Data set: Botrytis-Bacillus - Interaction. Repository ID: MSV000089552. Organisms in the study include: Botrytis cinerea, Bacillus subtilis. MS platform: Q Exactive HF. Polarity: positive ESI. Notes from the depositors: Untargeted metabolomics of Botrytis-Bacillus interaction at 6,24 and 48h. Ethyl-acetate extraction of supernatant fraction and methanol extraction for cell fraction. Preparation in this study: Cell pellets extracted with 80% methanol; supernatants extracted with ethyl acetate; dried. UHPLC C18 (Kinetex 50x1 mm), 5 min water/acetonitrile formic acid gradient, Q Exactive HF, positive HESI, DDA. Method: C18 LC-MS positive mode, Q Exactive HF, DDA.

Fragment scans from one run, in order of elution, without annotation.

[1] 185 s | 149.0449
149.0448,52|121.0285,56|103.9974,12|93.0373,57|91.0578,100|75.0268,27|73.0472,44

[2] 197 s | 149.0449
149.0450,41|121.0284,44|116.9661,13|93.0368,35|91.0577,100|75.0267,27|73.9532,11|73.0473,36|70.9831,11|59.9623,11

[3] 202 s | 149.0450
149.0448,49|121.0287,40|115.9704,19|93.0370,35|91.0579,100|75.0267,27|73.0474,49|65.0391,11

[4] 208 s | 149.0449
149.0438,62|145.1061,12|136.8492,12|121.0284,52|93.0375,60|91.0580,100|75.0267,25|73.0473,55|65.0391,23

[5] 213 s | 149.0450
149.0445,64|121.0385,14|121.0289,54|115.9703,13|112.1432,11|93.0373,59|91.0579,100|75.0266,25|73.0474,42|65.0392,15

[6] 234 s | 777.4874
599.5024,3|439.2900,4|399.3335,3|362.1836,5|303.3231,8|291.8814,3|279.1697,5|265.1281,6|237.1335,6|229.1801,6|229.1545,75|229.1293,5|211.1435,9|209.1289,5|183.1489,17|166.0857,5|152.0450,5|123.9198,2|120.0811,3|86.0968,6|70.0658,100

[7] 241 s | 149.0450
149.0439,67|121.0377,13|121.0288,61|93.0366,37|91.0580,100|75.0268,27|73.0474,31|65.0394,14|54.9651,12

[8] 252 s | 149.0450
149.0449,39|121.0379,22|121.0284,73|93.0369,37|91.0577,100|75.0267,15|73.0473,39|65.0389,19|53.9638,10

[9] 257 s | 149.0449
149.0444,58|121.0380,18|121.0290,66|96.0425,12|93.0367,50|91.0580,100|75.0264,27|73.0473,42|65.0393,20

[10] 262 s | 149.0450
149.0448,54|121.0290,65|93.0375,55|91.0579,100|75.0266,27|73.0473,28

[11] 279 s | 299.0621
285.0274,40|182.9546,23|181.0128,100|172.0245,22|145.0287,30|52.9759,24

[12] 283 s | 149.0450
149.0450,35|145.8255,10|121.0389,14|121.0285,42|93.0368,40|91.0579,100|75.0268,30|73.0473,32|66.9346,9|65.0394,12

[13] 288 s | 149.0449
149.0442,58|135.1198,12|121.0287,71|114.0734,14|93.0371,31|91.0579,100|75.0269,27|73.0476,58|65.0391,13|60.0020,11

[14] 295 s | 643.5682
304.2997,100|212.2372,16|91.0547,25|58.0658,10

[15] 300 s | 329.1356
329.1364,100|303.3282,6|170.8300,5|136.1125,9|121.9736,5|110.1219,5|98.9846,17|75.9374,5

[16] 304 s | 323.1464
323.1463,100|303.3148,3|300.0618,6|264.7974,3

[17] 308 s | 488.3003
135.0804,5|119.0858,26|74.0970,100|57.0706,10

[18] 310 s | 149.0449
149.0451,42|121.0379,21|121.0285,64|111.0449,11|93.0370,40|91.0580,100|75.0268,18|73.0472,39|65.0392,17|54.0314,9

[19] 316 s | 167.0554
167.0551,71|121.0845,40|111.1015,42|106.9652,40|95.0495,100|84.9601,56|79.0548,52

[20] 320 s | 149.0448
149.0446,49|121.0401,12|121.0285,66|93.0367,55|91.0579,100|75.0268,28|73.0473,49|65.0390,20

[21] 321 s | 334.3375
334.3375,100|242.2751,20|241.2718,19|240.2687,4|93.0613,7|92.0580,44|91.0547,51|59.0691,10|58.0658,32

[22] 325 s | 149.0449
149.0450,56|121.0384,19|121.0288,73|105.0339,30|93.0370,49|91.0579,100|75.0269,25|73.0475,41|65.0392,19|57.9974,11

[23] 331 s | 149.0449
149.0448,57|121.0383,19|121.0290,69|93.0371,36|91.0579,100|87.9775,12|75.0267,24|73.0472,49|65.0390,19

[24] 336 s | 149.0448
149.0444,33|121.0394,23|121.0286,48|93.0371,29|91.0580,100|75.0269,24|73.0473,34|65.0394,18

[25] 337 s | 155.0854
155.0854,100|146.9613,12|131.9742,26|128.9506,7|113.9637,22|98.9840,10|90.9483,14|72.9378,33|67.0552,6|61.0383,6|55.9350,16

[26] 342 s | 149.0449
149.0455,46|121.0388,27|121.0286,84|93.0706,15|93.0369,43|91.0578,100|75.0268,29|73.0475,49|65.0392,16

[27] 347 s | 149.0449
149.0450,43|121.0369,13|121.0286,73|93.0369,27|91.0578,100|75.0268,23|73.0473,25|65.0391,21

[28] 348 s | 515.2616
515.2618,100|303.3515,7|272.2148,6|146.1242,7|57.9507,6

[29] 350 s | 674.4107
651.8797,6|404.9968,6|296.9440,6|237.0629,6|114.8932,5|74.0971,100|57.0704,12|56.9900,5|56.0272,4

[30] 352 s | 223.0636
223.0637,38|220.0408,100|207.0342,19|149.0233,20|91.0577,40|81.0705,15|64.9094,15|57.0704,19

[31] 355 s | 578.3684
303.3301,3|218.2192,11|218.1926,3|74.0971,100|57.0705,10

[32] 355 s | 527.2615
527.2617,100|409.1832,2|367.9915,2|345.3167,2|303.3359,4|218.1428,21|210.0864,8|123.0418,5|110.0341,13|89.0603,2|62.9885,2

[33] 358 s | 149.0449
149.0446,60|121.0385,39|121.0285,100|94.9543,16|93.0370,62|91.0582,100|81.8939,16|73.0474,33|65.0393,41

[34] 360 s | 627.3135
627.3143,100|324.2288,3|303.3430,5|303.3080,3|268.0282,3|241.7794,3|217.9947,22|217.9680,7|210.0862,17|145.1533,3|125.1642,3|123.0420,12|110.0342,19|74.0972,5|68.8830,3

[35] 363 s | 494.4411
468.2795,5|352.2648,6|334.1920,6|185.9134,6|74.0970,100|57.0705,12

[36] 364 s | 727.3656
727.3652,100|448.1233,3|303.3271,7|231.0571,4|226.0956,4|217.8674,20|217.8408,20|210.0865,26|204.0041,3|123.0418,10|110.0338,21

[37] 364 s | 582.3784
546.0475,3|545.9315,3|229.0462,3|74.0970,100|60.9021,2|57.0705,12

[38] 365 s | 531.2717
531.2710,100|460.8369,4|303.3378,12|210.0860,5|131.0625,4|121.1388,4|110.0346,5|89.8945,3

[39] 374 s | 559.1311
559.1318,100|331.9317,4|131.9088,6|52.0413,4

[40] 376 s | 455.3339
455.3340,100|346.2188,4|303.3176,8|234.9832,4|135.1498,4

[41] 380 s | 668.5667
311.2942,44|283.2625,48|188.8004,3|186.2351,4|80.0138,3|74.0970,100|57.0705,13

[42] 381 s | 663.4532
607.3890,8|551.3280,38|495.3508,2|495.2657,100|439.2030,65|383.1404,47|327.0775,36|307.1086,2|251.0467,3|222.8680,3|57.0705,23|55.0281,4

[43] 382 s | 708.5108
663.4537,9|607.3907,38|551.3283,57|495.2657,100|439.2031,63|383.1404,46|327.0779,25|57.0706,17|55.0281,4

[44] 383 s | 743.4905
743.4915,100|685.4377,7|578.7311,5|422.8003,5|312.2984,20|311.2946,16|303.3328,17|80.9485,6|66.9073,5

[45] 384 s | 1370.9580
663.4539,30|607.3911,46|551.4269,2|551.3287,51|495.2658,100|439.2032,57|383.1404,29|327.0782,9

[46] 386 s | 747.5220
747.5234,45|204.0719,5|185.9800,5|85.0766,100|69.0074,6

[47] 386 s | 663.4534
607.3908,9|551.3283,40|495.2656,100|439.2031,63|383.1405,49|327.0779,38|251.0468,4|147.1169,2|57.0706,25|55.0281,4

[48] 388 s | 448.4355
351.9261,6|327.6754,6|322.2293,6|303.3243,12|219.2189,18|219.1932,30|165.2032,6|115.9322,6|81.0312,6|74.0970,100|57.0703,7

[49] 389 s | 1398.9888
1054.6805,3|736.5383,3|663.4532,37|623.5172,2|607.3910,55|551.3283,55|533.5404,2|495.2655,100|495.1816,4|439.2029,60|386.6577,2|383.1401,35|355.3615,2|327.0785,10|298.9451,2|288.1985,2|191.8465,2

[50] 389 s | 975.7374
975.7405,100|785.5033,5|713.5017,6|657.4397,17|601.3826,20|578.1668,4|534.6530,4|147.1168,5|84.0770,4

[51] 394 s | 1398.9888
1225.9702,5|723.7024,8|663.4526,51|607.3909,70|551.3273,61|495.2660,100|483.4424,4|439.2028,53|383.1399,31|327.0764,8|303.3248,20
